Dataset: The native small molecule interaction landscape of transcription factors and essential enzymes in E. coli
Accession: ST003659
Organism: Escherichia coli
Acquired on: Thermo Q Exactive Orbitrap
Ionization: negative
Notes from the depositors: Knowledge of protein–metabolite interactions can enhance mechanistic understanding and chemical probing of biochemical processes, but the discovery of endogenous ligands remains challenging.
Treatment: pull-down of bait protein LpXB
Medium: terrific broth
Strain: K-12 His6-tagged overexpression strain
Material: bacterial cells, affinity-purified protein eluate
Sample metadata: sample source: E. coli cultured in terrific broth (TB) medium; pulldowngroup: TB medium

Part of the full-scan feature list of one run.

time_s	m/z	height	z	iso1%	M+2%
68	825.225	5.4e5	-	-	-
68	560.315	5.2e5	-	-	-
68	853.703	5.2e5	-	-	-
68	813.732	5.1e5	-	-	-
68	1144.631	5.1e5	-	-	-
68	588.835	5.0e5	-	-	-
68	792.240	5.0e5	2	78	-
68	800.722	4.9e5	1	58	-
68	707.767	4.7e5	-	-	-
68	1098.653	4.6e5	-	-	-
68	430.878	4.5e5	-	-	-
68	878.208	4.5e5	-	-	-
68	979.667	4.3e5	-	-	-
68	1120.630	4.3e5	-	-	-
68	127.000	4.2e5	-	-	-
68	931.191	4.2e5	-	-	-
68	590.814	4.2e5	-	-	-
68	898.203	4.2e5	-	-	-
68	601.805	4.1e5	-	-	-
68	845.220	4.1e5	2	103	-
68	820.717	4.1e5	1	53	-
68	1195.599	4.0e5	-	-	-
68	128.979	4.0e5	-	-	-
68	906.685	4.0e5	1	54	-
68	1049.984	4.0e5	-	-	-
68	855.724	4.0e5	-	-	-
68	1017.666	4.0e5	-	-	-
68	825.059	3.8e5	3	145	-
68	1226.591	3.8e5	-	-	-
68	647.291	3.7e5	2	87	-
68	917.696	3.6e5	1	74	-
68	836.741	3.6e5	-	-	-
68	1082.658	3.6e5	-	-	-
68	1076.642	3.6e5	-	-	-
68	408.883	3.5e5	-	-	-
68	381.879	3.5e5	-	-	-
68	951.186	3.5e5	2	98	-
68	1288.573	3.5e5	-	-	-
68	580.311	3.4e5	-	-	-
68	1037.155	3.3e5	-	-	-
68	536.842	3.3e5	-	-	-
68	645.296	3.2e5	-	-	-
68	1215.595	3.1e5	-	-	-
68	683.772	3.1e5	-	-	-
68	1085.303	3.0e5	-	-	-
68	780.759	3.0e5	-	-	-
68	959.668	3.0e5	-	-	-
68	847.725	3.0e5	-	-	-
68	470.871	2.9e5	-	-	-
68	838.391	2.9e5	3	113	-
68	1090.135	2.9e5	2	148	-
68	1104.635	2.8e5	-	-	-
68	794.744	2.8e5	-	-	-
68	230.935	2.8e5	-	-	-
68	628.828	2.8e5	-	-	-
68	730.777	2.7e5	-	-	-
68	812.065	2.7e5	-	-	-
68	1250.596	2.7e5	-	-	-
68	914.684	2.7e5	-	-	-
68	1085.632	2.7e5	-	-	-
68	271.949	2.6e5	-	-	-
68	857.376	2.6e5	-	-	-
68	966.679	2.5e5	-	-	-
68	1065.630	2.4e5	-	-	-
68	1182.605	2.4e5	-	-	-
68	957.713	2.4e5	-	-	-
68	1057.151	2.2e5	-	-	-
68	1176.613	2.2e5	-	-	-
68	246.942	2.2e5	-	-	-
68	134.972	2.1e5	-	-	-
68	335.397	2.0e5	-	-	-
68	1143.120	2.0e5	2	201	-
68	609.788	1.9e5	-	-	-
68	928.018	1.9e5	-	-	-
68	800.764	1.8e5	-	-	-
68	963.335	1.8e5	-	-	-
68	302.931	1.8e5	-	-	-
69	190.954	4.5e6	-	-	-
69	270.942	8.1e5	-	-	-
69	387.878	3.6e5	-	-	-
69	354.892	3.1e5	-	-	-
69	336.912	2.9e5	-	-	-
69	1268.574	2.7e5	-	-	-
69	870.731	2.7e5	-	-	-
69	694.802	2.6e5	-	-	-
69	844.043	2.5e5	-	-	-
69	728.751	2.4e5	-	-	-
69	164.955	2.2e5	-	-	-
69	187.954	2.0e5	-	-	-
70	163.962	2.3e5	-	-	-
70	389.876	2.3e5	-	-	-
70	119.052	2.2e5	-	-	-
71	268.924	1.0e7	1	3	-
71	555.807	5.9e5	1	32	-
71	272.921	4.2e5	-	-	-
71	277.924	3.4e5	-	-	-
71	343.896	2.8e5	-	-	-
71	376.864	2.6e5	-	-	-
71	295.906	2.6e5	-	-	-
71	293.920	2.2e5	-	-	-
71	248.913	2.2e5	-	-	-
71	420.849	2.0e5	-	-	-
72	228.931	1.9e7	1	3	-
72	458.826	9.1e5	-	-	-
72	608.789	3.8e5	-	-	-
72	588.793	3.6e5	-	-	-
72	396.861	2.7e5	-	-	-
72	227.947	1.9e5	-	-	-
72	500.815	1.8e5	-	-	-
73	162.959	1.7e7	-	-	-
73	202.952	1.3e6	-	-	-
73	392.854	9.9e5	-	-	-
73	394.851	3.2e5	-	-	-
73	171.959	2.3e5	-	-	-
73	460.823	2.1e5	-	-	-
73	164.963	1.9e5	-	-	-
73	237.931	1.8e5	-	-	-
75	188.938	4.5e6	-	-	-
75	206.949	1.7e6	-	-	-
75	165.040	1.4e6	-	-	-
75	149.008	3.4e5	-	-	-
75	359.891	2.5e5	-	-	-
76	211.952	2.2e5	-	-	-
77	134.893	8.1e6	-	-	-
77	136.890	2.6e6	-	-	-
77	135.893	9.9e5	-	-	-
77	132.899	4.0e5	-	-	-
77	137.890	3.5e5	-	-	-
110	350.870	4.2e5	1	4	-
111	310.877	4.4e5	1	5	-
111	416.841	3.4e5	-	-	-
115	182.930	1.9e5	-	-	-
116	244.905	8.7e5	-	-	-
116	178.933	5.9e5	-	-	-
118	204.912	6.2e5	1	3	8
118	138.940	2.5e5	-	-	-
119	116.958	2.0e5	-	-	-
193	214.108	4.1e5	1	12	-
202	198.040	2.4e5	1	10	-
211	170.081	6.3e5	1	8	-
214	277.129	3.1e5	1	13	-
214	126.091	2.1e5	1	7	-
215	152.034	3.4e5	1	8	-
223	228.123	3.4e5	1	11	-
244	184.097	6.1e5	1	12	-
244	140.107	2.2e5	-	-	-
253	243.160	2.0e5	1	15	-
305	172.957	8.6e5	-	-	-
305	170.978	2.7e5	-	-	-
305	133.013	1.8e5	-	-	-
313	194.905	4.3e6	-	-	-
313	242.176	1.3e6	1	15	-
313	195.905	7.0e5	-	-	-
313	133.068	4.1e5	-	-	-
313	192.910	2.2e5	-	-	-
313	119.052	2.2e5	-	-	-
313	196.902	1.8e5	-	-	-
319	133.068	3.9e5	1	6	-
336	159.084	6.7e5	1	8	5
339	228.931	2.0e5	-	-	-
340	162.959	2.4e5	-	-	-
341	125.899	2.2e5	-	-	-
361	167.052	2.6e5	1	10	-
366	157.122	1.6e6	1	10	-
375	130.050	2.9e5	-	-	-
381	227.165	2.3e5	1	15	-
383	272.883	6.1e5	-	-	-
390	293.176	8.6e5	1	18	-
391	171.138	7.9e5	1	12	-
393	237.871	5.6e5	-	-	-
395	240.870	8.5e5	-	-	-
395	238.869	6.2e5	-	-	-
395	239.871	3.6e5	-	-	-
395	242.872	3.5e5	-	-	-
395	236.870	3.4e5	-	-	-
397	316.191	2.0e5	-	-	-
401	120.065	2.8e5	-	-	-
402	185.154	2.3e5	-	-	-
403	234.872	5.3e5	-	-	-
403	313.238	2.5e5	-	-	-
406	221.121	2.2e6	1	9	-
407	447.134	2.1e5	-	-	-
410	193.071	1.0e6	1	5	6
411	318.207	1.4e7	1	21	2
411	165.040	2.1e6	1	4	6
411	418.132	9.2e5	1	25	-
411	149.008	4.7e5	-	-	-
411	166.039	2.2e5	-	-	-
411	179.055	1.8e5	-	-	-
412	199.169	2.0e6	1	13	-
412	412.966	1.8e5	-	-	-
415	279.917	5.0e5	-	-	-
415	270.207	2.2e5	-	-	-
420	164.894	3.7e5	-	-	-
420	299.259	2.7e5	1	20	-
421	121.065	5.1e5	1	10	-
421	213.185	4.6e5	1	15	-
421	344.223	2.8e5	1	28	-
421	332.223	2.3e5	-	-	-
423	494.969	2.1e5	-	-	-
